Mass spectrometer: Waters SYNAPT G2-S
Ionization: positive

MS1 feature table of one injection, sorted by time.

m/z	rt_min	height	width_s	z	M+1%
128.070	8.75	6.7e2	17	-	-
310.104	8.75	6.6e2	7	-	-
553.260	8.75	5.6e2	12	-	-
611.183	8.75	5.2e2	71	-	-
299.133	8.75	5.1e2	13	-	-
381.146	8.75	4.8e2	14	-	-
136.061	8.75	4.6e2	26	-	-
829.366	8.75	4.4e2	7	-	-
237.158	8.77	1.2e3	13	-	-
156.065	8.77	1.2e3	21	-	-
138.054	8.77	8.2e2	24	-	-
384.090	8.77	7.4e2	8	1	24
256.082	8.77	6.4e2	15	-	-
241.082	8.77	6.1e2	10	-	-
320.135	8.77	5.7e2	4	-	-
166.085	8.77	5.6e2	5	-	-
284.160	8.77	5.5e2	12	-	-
342.165	8.77	5.5e2	13	-	-
202.070	8.77	4.9e2	6	-	-
253.118	8.77	4.4e2	6	-	-
296.087	8.77	4.2e2	7	-	-
130.086	8.79	1.2e3	19	-	-
544.132	8.79	1.0e3	15	-	-
496.128	8.79	9.4e2	6	-	-
255.103	8.79	9.1e2	17	-	-
132.076	8.79	7.0e2	7	-	-
273.147	8.79	6.5e2	9	-	-
379.181	8.79	6.0e2	11	-	-
275.131	8.79	5.5e2	6	-	-
242.032	8.79	5.4e2	12	-	-
325.174	8.79	5.1e2	10	-	-
395.182	8.79	4.5e2	13	-	-
294.118	8.79	4.3e2	6	-	-
208.168	8.79	4.2e2	31	-	-
180.102	8.79	4.0e2	13	-	-
270.064	8.80	1.1e3	8	-	-
514.078	8.80	8.1e2	4	-	-
402.133	8.80	7.2e2	7	-	-
353.154	8.80	7.1e2	16	-	-
365.103	8.80	6.8e2	18	-	-
504.189	8.80	5.5e2	14	-	-
247.092	8.80	5.1e2	10	-	-
375.222	8.80	5.1e2	10	-	-
382.196	8.80	5.0e2	13	-	-
533.217	8.80	4.6e2	7	-	-
407.227	8.80	4.6e2	8	-	-
256.116	8.80	4.6e2	7	-	-
401.117	8.80	4.3e2	16	-	-
275.135	8.80	4.2e2	8	-	-
231.097	8.82	1.9e3	7	1	20
217.081	8.82	1.8e3	12	1	15
284.084	8.82	1.2e3	7	-	-
334.337	8.82	1.1e3	40	-	-
262.102	8.82	1.0e3	9	-	-
326.115	8.82	9.6e2	12	-	-
289.149	8.82	9.2e2	12	-	-
362.368	8.82	8.0e2	48	-	-
273.143	8.82	7.7e2	10	-	-
260.075	8.82	5.1e2	11	-	-
612.180	8.82	4.7e2	18	1	48
198.087	8.82	4.1e2	14	-	-
288.165	8.82	4.1e2	18	-	-
286.096	8.82	3.9e2	10	-	-
144.065	8.84	1.4e3	7	-	-
235.092	8.84	1.1e3	7	-	-
173.055	8.84	8.0e2	15	-	-
322.148	8.84	8.0e2	10	-	-
354.138	8.84	7.3e2	16	-	-
244.093	8.84	6.2e2	13	-	-
278.086	8.84	4.7e2	12	-	-
372.151	8.84	4.7e2	8	-	-
482.196	8.84	4.5e2	11	-	-
739.257	8.84	4.0e2	4	-	-
254.149	8.86	1.6e3	12	-	-
487.160	8.86	9.7e2	11	-	-
127.039	8.86	9.4e2	12	-	-
347.155	8.86	9.4e2	7	-	-
268.299	8.86	8.0e2	25	-	-
835.236	8.86	7.7e2	27	-	-
156.076	8.86	6.6e2	6	-	-
227.090	8.86	4.4e2	13	-	-
277.138	8.86	4.4e2	20	-	-
295.149	8.87	1.7e3	11	-	-
254.076	8.87	1.7e3	7	-	-
133.097	8.87	1.6e3	8	-	-
253.093	8.87	1.5e3	6	-	-
213.048	8.87	1.4e3	6	-	-
342.138	8.87	1.2e3	11	-	-
610.279	8.87	9.7e2	15	-	-
259.129	8.87	9.6e2	10	-	-
115.086	8.87	9.1e2	8	-	-
545.130	8.87	6.4e2	12	-	-
195.025	8.87	5.3e2	17	-	-
333.163	8.87	4.6e2	9	-	-
110.072	8.87	4.6e2	6	-	-
343.122	8.90	1.8e3	15	1	15
278.122	8.90	1.6e3	9	-	-
151.983	8.90	1.6e3	15	-	-
114.066	8.90	1.4e3	7	-	-
158.092	8.90	8.3e2	6	-	-
256.092	8.90	8.2e2	13	-	-
289.151	8.90	7.5e2	5	-	-
568.150	8.90	7.1e2	5	-	-
225.087	8.90	6.8e2	8	-	-
122.027	8.90	6.7e2	15	-	-
242.076	8.90	5.6e2	7	-	-
505.174	8.90	4.8e2	15	-	-
289.091	8.90	4.8e2	12	-	-
292.103	8.90	4.7e2	9	-	-
745.195	8.90	4.5e2	12	-	-
260.086	8.92	1.0e3	7	-	-
480.134	8.92	7.1e2	7	-	-
243.026	8.92	5.5e2	15	-	-
321.079	8.92	5.5e2	6	-	-
327.118	8.92	4.3e2	14	-	-
146.045	8.92	3.9e2	7	-	-
374.129	8.94	7.2e2	4	-	-
284.078	8.94	6.8e2	16	-	-
515.142	8.94	5.4e2	10	-	-
228.071	8.95	1.2e3	4	-	-
364.061	8.95	1.1e3	4	-	-
173.021	8.95	9.6e2	4	-	-
755.515	8.95	8.5e2	3	1	62
597.956	8.95	5.7e2	6	-	-
813.013	8.95	5.7e2	5	-	-
193.034	8.95	4.4e2	3	-	-
230.995	8.97	1.3e3	8	-	-
575.974	8.97	1.0e3	6	-	-
460.981	8.97	8.4e2	7	-	-
365.010	8.97	8.1e2	7	-	-
650.995	8.97	7.8e2	7	-	-
593.501	8.97	6.1e2	7	1	62
765.987	8.97	6.0e2	7	-	-
843.914	8.97	5.5e2	11	-	-
190.047	8.97	5.1e2	5	-	-
652.974	8.97	4.7e2	4	-	-
710.467	8.97	4.7e2	3	1	39
708.496	8.99	8.3e2	7	-	-
823.485	8.99	7.0e2	9	1	61
615.095	8.99	6.1e2	5	1	38
536.003	8.99	5.8e2	7	-	-
730.090	8.99	5.4e2	7	1	69
787.585	8.99	5.3e2	9	1	57
595.476	8.99	4.3e2	7	1	57
522.199	9.00	1.2e3	15	-	-
690.967	9.00	8.2e2	10	-	-
712.948	9.00	8.1e2	8	-	-
672.594	9.00	7.0e2	7	1	39
709.489	9.00	5.1e2	6	-	-
345.988	9.00	5.0e2	8	-	-
711.980	9.00	5.0e2	5	-	-
833.453	9.00	4.0e2	7	1	53
383.944	9.02	4.1e2	7	-	-
130.050	9.04	1.2e3	7	-	-
728.924	9.04	6.2e2	8	-	-
752.185	9.04	5.2e2	9	-	-
545.971	9.04	4.6e2	7	-	-
543.130	9.06	8.2e2	11	-	-
259.128	9.09	8.8e2	13	-	-
737.506	9.09	6.6e2	10	-	-
794.999	9.09	5.0e2	8	-	-
296.153	9.09	4.0e2	8	-	-
192.050	9.11	8.3e2	9	-	-
209.059	9.12	6.0e2	7	-	-
120.011	9.12	5.5e2	19	-	-
835.227	9.12	4.5e2	12	-	-
173.020	9.14	7.7e2	6	-	-
262.140	9.14	5.6e2	10	-	-
335.072	9.17	8.3e2	9	-	-
255.135	9.17	7.6e2	13	-	-
273.119	9.17	4.9e2	9	-	-
243.059	9.17	4.7e2	9	-	-
239.141	9.17	4.5e2	8	-	-
203.066	9.19	1.9e3	7	-	-
221.077	9.19	1.9e3	5	1	11
130.050	9.19	1.8e3	6	-	-
175.071	9.19	7.3e2	5	-	-
106.050	9.19	6.7e2	7	-	-
277.138	9.22	5.1e2	11	-	-
514.532	9.24	1.3e3	51	-	-
233.149	9.24	4.6e2	8	-	-
230.076	9.24	4.6e2	11	-	-
333.164	9.24	4.3e2	4	-	-
270.071	9.24	4.1e2	4	-	-
248.087	9.26	8.1e2	6	-	-
328.124	9.26	7.4e2	5	-	-
259.132	9.26	6.7e2	7	-	-
204.153	9.27	2.0e3	20	1	9
364.062	9.27	1.9e3	9	1	17
260.088	9.27	1.4e3	5	-	-
279.154	9.27	1.1e3	13	-	-
332.144	9.27	8.2e2	4	-	-
114.066	9.27	5.4e2	4	-	-
337.171	9.27	5.1e2	18	-	-
262.127	9.27	4.8e2	6	-	-
319.121	9.27	4.7e2	17	-	-
255.133	9.29	1.6e3	8	1	21
298.097	9.29	1.5e3	9	-	-
158.128	9.29	9.9e2	17	-	-
426.062	9.29	4.3e2	7	-	-
